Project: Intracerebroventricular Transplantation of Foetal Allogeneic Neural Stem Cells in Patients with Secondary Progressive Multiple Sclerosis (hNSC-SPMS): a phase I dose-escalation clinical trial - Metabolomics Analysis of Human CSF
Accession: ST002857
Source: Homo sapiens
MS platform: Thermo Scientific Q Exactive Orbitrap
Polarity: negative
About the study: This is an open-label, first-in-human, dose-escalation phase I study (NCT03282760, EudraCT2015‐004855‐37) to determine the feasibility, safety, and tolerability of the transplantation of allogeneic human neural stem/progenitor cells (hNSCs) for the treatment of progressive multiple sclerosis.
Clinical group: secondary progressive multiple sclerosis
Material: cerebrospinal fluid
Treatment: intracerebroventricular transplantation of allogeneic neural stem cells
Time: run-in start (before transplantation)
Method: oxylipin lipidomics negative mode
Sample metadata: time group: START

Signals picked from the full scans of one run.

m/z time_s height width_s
499.0428 307 4.4e4 3
627.1088 307 4.2e4 4
539.0120 307 4.0e4 3
582.0491 307 3.3e4 2
643.0583 307 3.3e4 2
389.0580 307 3.2e4 2
533.0048 307 3.1e4 2
471.0246 307 3.0e4 2
537.0770 307 2.8e4 1
227.1649 307 2.7e4 23
563.0354 307 2.5e4 3
615.1097 307 2.5e4 3
275.9709 307 2.4e4 2
713.0530 307 2.4e4 3
643.0144 307 2.3e4 2
642.0165 307 2.2e4 2
478.2937 307 6.6e4 3
527.0203 307 4.9e4 2
317.0184 307 2.8e4 2
624.1067 307 2.5e4 2
278.9300 307 2.2e4 2
623.1256 307 6.4e4 4
725.3227 307 4.5e4 3
233.9239 307 3.4e4 3
641.0166 307 3.3e4 4
448.0458 307 2.3e4 2
637.0676 307 2.2e4 2
583.0483 307 2.1e4 2
342.9602 307 2.1e4 3
671.2676 308 2.7e5 3
315.0579 308 1.8e5 3
635.0371 308 1.6e5 3
659.0272 308 1.1e5 4
647.1091 308 1.1e5 3
701.4270 308 9.7e4 2
691.3980 308 3.9e4 3
316.0572 308 3.7e4 2
698.2869 308 3.2e4 3
611.1328 308 2.9e4 3
628.1090 308 2.7e4 3
576.9979 308 2.5e4 3
490.9983 308 2.3e4 2
525.0410 308 2.3e4 9
701.1646 308 3.1e4 3
651.1054 308 2.7e4 3
373.0629 309 1.1e5 3
137.0708 309 4.8e4 25
257.2121 309 2.6e4 3
624.1296 309 2.6e4 4
369.1408 309 8.3e4 2
333.1380 309 7.6e4 2
415.1465 309 3.3e4 2
581.2406 309 2.4e4 3
583.2562 310 2.1e5 3
605.2384 310 3.3e4 4
524.3356 310 2.7e4 3
613.0753 310 6.0e4 3
553.0363 310 2.8e4 4
434.3041 310 2.6e4 6
573.0906 311 2.9e4 3
359.0103 312 4.6e4 3
477.3697 312 2.3e4 3
597.0809 312 1.8e5 3
271.2280 312 8.7e4 3
643.0865 312 6.8e4 3
559.0387 312 4.7e4 3
433.0110 312 3.8e4 3
299.2590 312 3.0e4 4
451.0225 312 2.5e4 2
633.0572 312 2.4e4 3
526.3516 312 2.2e4 2
569.0672 313 4.5e4 3
591.0501 313 2.1e4 2
733.1371 314 1.5e5 3
531.3175 314 5.9e4 3
723.1079 314 3.6e4 3
554.3463 314 2.7e4 3
116.9195 314 2.4e4 8
687.1325 314 2.3e4 2
387.0610 314 2.9e5 3
351.2212 314 7.7e4 3
363.2213 314 3.2e4 3
574.0901 316 3.2e4 2
300.0254 316 1.8e5 6
475.3640 316 3.7e4 2
519.1031 316 9.4e4 1
123.0551 316 4.4e4 25
222.6838 317 2.3e5 4
239.4476 317 2.0e5 4
223.3778 317 1.9e5 6
154.0862 317 6.9e4 3
151.0502 317 6.6e4 9
117.9273 317 6.7e4 33
312.4998 318 2.3e5 3
301.0408 318 2.2e5 3
221.0483 318 2.1e5 3
165.2605 318 1.3e5 3
627.1657 318 1.3e5 4
311.0993 318 9.9e4 3
152.9671 318 7.1e4 2
167.0191 318 1.8e5 2
639.1821 318 1.5e5 3
133.0677 318 1.3e5 3
242.0385 318 1.1e5 4
659.0269 318 6.9e4 4
313.6542 318 2.2e5 3
301.0057 318 1.6e5 3
150.9876 318 1.6e5 3
127.0500 318 1.3e5 4
282.9945 318 1.1e5 4
164.8185 318 1.0e5 3
226.0070 318 1.0e5 3
509.0639 319 3.1e5 2
136.0466 319 2.9e5 3
466.0560 319 2.3e5 3
130.0397 319 1.1e5 5
656.1600 319 1.0e5 17
433.0660 319 8.8e4 2
475.3639 319 7.9e4 2
151.0502 319 7.3e4 3
321.2100 319 2.0e5 3
626.1680 319 2.0e5 3
607.4688 319 1.5e5 3
109.0393 319 9.6e4 5
140.0704 319 1.6e5 5
599.1139 319 1.2e5 2
531.0461 319 9.0e4 2
449.3120 319 1.6e5 2
377.0035 319 9.5e4 2
575.0702 319 9.2e4 2
467.0530 319 6.7e4 1
395.2467 319 5.8e4 2
567.0882 320 2.9e5 3
495.0483 320 9.9e4 3
312.1720 320 7.6e4 15
517.0302 320 5.3e4 3
577.1046 320 4.0e4 1
181.0974 320 3.1e4 4
159.8928 320 3.1e4 17
433.0109 320 1.1e5 3
284.0851 320 6.1e4 2
649.0886 320 5.2e4 2
178.0977 320 4.8e4 6
149.0709 320 4.2e4 15
156.8938 320 3.8e4 18
491.0898 320 3.4e4 2
657.1582 320 7.3e4 14
493.0688 320 6.4e4 4
439.2730 321 3.6e4 3
317.0549 321 2.1e4 2
238.6778 321 1.2e5 4
162.8924 321 4.8e4 18
451.0224 321 4.5e4 2
121.0282 321 3.3e4 17
407.1867 321 2.8e4 2
413.2906 321 2.1e4 2
300.0252 321 2.9e5 3
301.0230 321 2.0e5 3
248.9600 321 7.8e4 14
299.2586 321 5.2e4 2
557.0586 321 4.5e4 2
166.0863 321 3.7e4 3
732.0671 321 3.5e4 4
173.1174 321 3.1e4 9
144.0653 321 2.3e4 3
158.8920 321 2.3e4 13
559.0568 321 2.1e4 2
123.0551 322 5.0e4 17
317.1060 322 3.5e4 3
358.9929 322 3.0e4 3
153.1022 322 2.6e4 14
132.0555 322 2.3e4 5
579.0703 322 2.3e4 7
153.0658 322 2.3e4 3
431.0324 322 1.6e5 8
599.1136 322 8.9e4 1
105.0444 322 2.8e4 12
302.0222 322 2.7e4 3
201.0375 322 2.5e4 3
601.1129 322 2.1e4 1
568.3618 323 9.6e4 2
192.9278 323 2.5e4 4
491.0897 324 3.1e4 3
509.0640 324 2.3e5 3
391.0193 324 1.4e5 3
589.0866 324 1.1e5 3
531.0461 324 1.1e5 3
553.1092 324 8.0e4 3
467.0523 324 5.1e4 3
535.0982 324 4.6e4 3
318.9799 324 3.7e4 3
165.2606 324 3.5e4 3
312.4980 324 2.7e4 3
361.0268 324 2.3e4 2
525.0781 324 2.1e4 4
418.9582 324 2.1e5 3
713.0531 324 1.2e5 3
433.0662 324 6.2e4 3
735.0349 324 6.2e4 2
527.0199 324 5.1e4 2
576.9967 324 5.0e4 2
437.0247 324 3.8e4 3
643.1406 324 3.2e4 4
657.0201 324 3.1e4 2
616.1043 324 2.7e4 2
167.0816 324 2.5e4 13
530.9904 324 2.0e4 2
689.0922 325 1.0e5 3
759.0433 325 8.0e4 3
222.6837 325 6.6e4 2
662.0557 325 5.5e4 3
689.0299 325 3.8e4 3
703.0240 325 3.4e4 3
490.9966 325 2.9e4 3
597.0796 325 2.8e4 3
683.0926 325 2.5e4 3
393.1719 325 2.4e4 15
216.1236 325 2.3e4 15
643.0853 325 2.1e4 3
703.1077 325 2.1e4 3
447.0814 325 2.5e4 5
439.2831 326 7.3e4 2
433.1027 326 2.3e4 6
649.0888 326 1.0e5 3
569.0675 326 3.2e4 4
125.0707 326 2.2e4 15
471.3803 326 2.1e4 2
433.0110 326 1.5e5 3
271.2279 326 1.4e5 3
591.0494 326 4.0e4 4
773.0948 326 2.0e4 3
493.0694 327 1.0e5 5
451.0226 327 1.0e5 3
595.1014 327 2.1e5 3
505.0510 327 5.3e4 4
659.4013 327 3.9e4 3
573.0897 327 3.2e4 4
537.1138 327 3.2e4 5
301.2171 327 2.8e4 7
515.0512 327 2.1e4 3
369.3007 327 2.0e4 2
204.9398 328 2.1e4 11
227.2011 328 1.4e5 3
295.1891 328 5.6e4 2
222.6847 328 2.0e4 2
649.0353 329 8.8e4 2
641.1070 329 4.3e4 2
146.9819 329 3.9e4 16
581.0491 329 3.1e5 2
707.0765 329 3.0e5 2
490.9958 329 1.7e5 2
739.0874 329 1.5e5 2
717.1050 329 8.6e4 2
711.0721 329 7.9e4 2
734.0955 329 5.8e4 2
307.0470 329 4.3e4 3
489.2776 329 3.4e4 4
761.1318 329 3.3e4 3
755.1326 329 2.9e4 2
721.1285 330 1.7e5 3
233.0279 330 4.8e4 2
159.0084 330 4.6e4 2
597.0801 330 3.7e4 3
653.0865 330 2.8e4 5
748.1474 330 2.2e4 3
636.3494 330 6.1e4 3
508.3402 330 4.6e4 3
558.3332 330 4.3e4 3
433.3320 330 2.9e4 3
685.4174 331 2.3e4 3
327.2329 331 2.3e5 2
659.0268 331 8.1e4 3
731.0667 331 6.4e4 5
691.4274 331 4.3e4 4
395.2201 331 2.9e4 2
557.4784 331 2.2e4 2
283.2642 331 1.3e5 3
299.2589 331 4.5e4 3
643.0858 331 3.4e4 2
351.2515 331 3.2e4 3
470.1976 331 2.4e4 2
429.1947 331 2.3e4 2
297.2435 332 8.9e4 4
433.0297 333 3.5e4 7
655.0680 333 3.3e4 4
301.0231 333 3.2e5 3
613.0758 333 2.9e5 2
497.0927 333 1.2e5 12
649.0538 333 6.9e4 2
659.0818 333 3.4e4 2
343.0526 333 2.9e4 6
717.4435 333 2.4e4 4
523.0260 333 2.2e4 2
557.0595 334 1.5e5 3
739.0874 334 1.3e5 2
785.0927 334 8.2e4 2
723.1280 334 6.9e4 3
649.0352 334 6.5e4 2
775.1474 334 5.3e4 3
672.9112 334 3.0e4 2
561.0544 334 2.0e4 2
761.1322 335 2.4e5 2
490.9960 335 2.4e5 3
734.0959 335 1.2e5 2
457.3172 335 7.5e4 2
722.1297 335 5.8e4 3
657.0466 335 5.6e4 3
447.0820 335 5.5e4 2
755.1327 335 5.4e4 2
611.1146 335 4.4e4 4
641.1072 335 3.9e4 3
740.1214 335 3.5e4 2
163.0605 335 3.4e4 3
222.6788 335 3.1e4 3
775.1840 335 3.0e4 3
627.0555 335 2.9e4 3
654.0889 335 2.9e4 1
759.1141 335 2.7e4 2
748.1465 335 2.7e4 3
525.0780 335 2.5e4 3
388.0977 335 2.4e4 4
589.0700 335 2.1e4 1
771.1324 335 2.0e4 2
747.1172 335 2.3e4 2
729.0868 335 2.2e4 3
463.2338 336 6.0e4 16
213.1490 336 5.6e4 3
115.0387 336 3.6e4 18
474.1917 336 3.2e4 3
473.1593 336 3.2e4 2
538.1849 336 2.4e4 1
659.0487 336 2.4e4 3
493.0693 336 2.7e5 2
115.9193 336 2.2e5 7
283.2641 336 2.1e5 4
537.1139 336 1.8e5 3
375.0243 336 1.6e5 2
269.2122 336 1.1e5 2
139.0058 336 1.1e5 2
509.0099 336 1.0e5 2
429.1949 336 6.9e4 2
323.2205 336 5.7e4 4
573.0900 336 5.2e4 2
191.0189 336 5.1e4 21
227.2012 336 4.9e4 2
302.9848 336 4.9e4 2
451.0587 336 4.9e4 2
185.1175 336 4.7e4 3
523.0614 336 4.7e4 2
475.1597 336 4.3e4 2
242.1757 336 4.2e4 3
421.0298 336 4.2e4 2
505.1489 336 4.1e4 2
157.0859 336 4.1e4 3
257.1756 336 3.9e4 2
227.1649 336 3.5e4 3
519.1032 336 3.4e4 2
418.9588 336 3.2e4 2
199.1332 336 3.1e4 17
506.1500 336 3.1e4 1
575.0880 336 2.9e4 2
383.1020 336 2.8e4 1
116.9195 336 2.7e4 3
469.1606 336 2.2e4 2
645.0651 336 2.2e4 1
407.2647 336 8.8e4 2
103.0385 336 6.8e4 5
583.1184 336 3.7e4 2
145.0494 336 3.4e4 7
285.2071 336 3.0e4 1
107.0236 337 3.3e4 2
321.2040 337 6.0e4 2
473.2810 337 3.0e5 4
537.1327 337 2.0e5 3
474.2860 337 1.6e5 3
510.3205 337 1.1e5 1
139.0057 337 9.5e4 1
579.1798 337 8.0e4 1
470.1976 337 7.4e4 3
120.9417 337 6.6e4 3
359.0836 338 3.2e5 3
112.9842 338 2.7e5 6
524.1094 338 2.6e5 4
431.1231 338 1.6e5 3
461.3901 338 1.6e5 3
120.8253 338 1.5e5 3
115.4045 338 1.5e5 2
653.0882 338 1.3e5 3
241.2169 338 1.1e5 4
448.0824 338 1.1e5 2
120.9595 338 7.2e4 3
338.9892 338 7.1e4 2
121.0929 338 4.5e4 2
115.6543 338 4.0e4 2
301.0230 338 2.5e5 3
339.0018 338 2.2e5 3
639.1271 338 1.9e5 2
281.0157 338 1.5e5 3
393.0705 338 1.4e5 3
635.0550 338 1.0e5 3
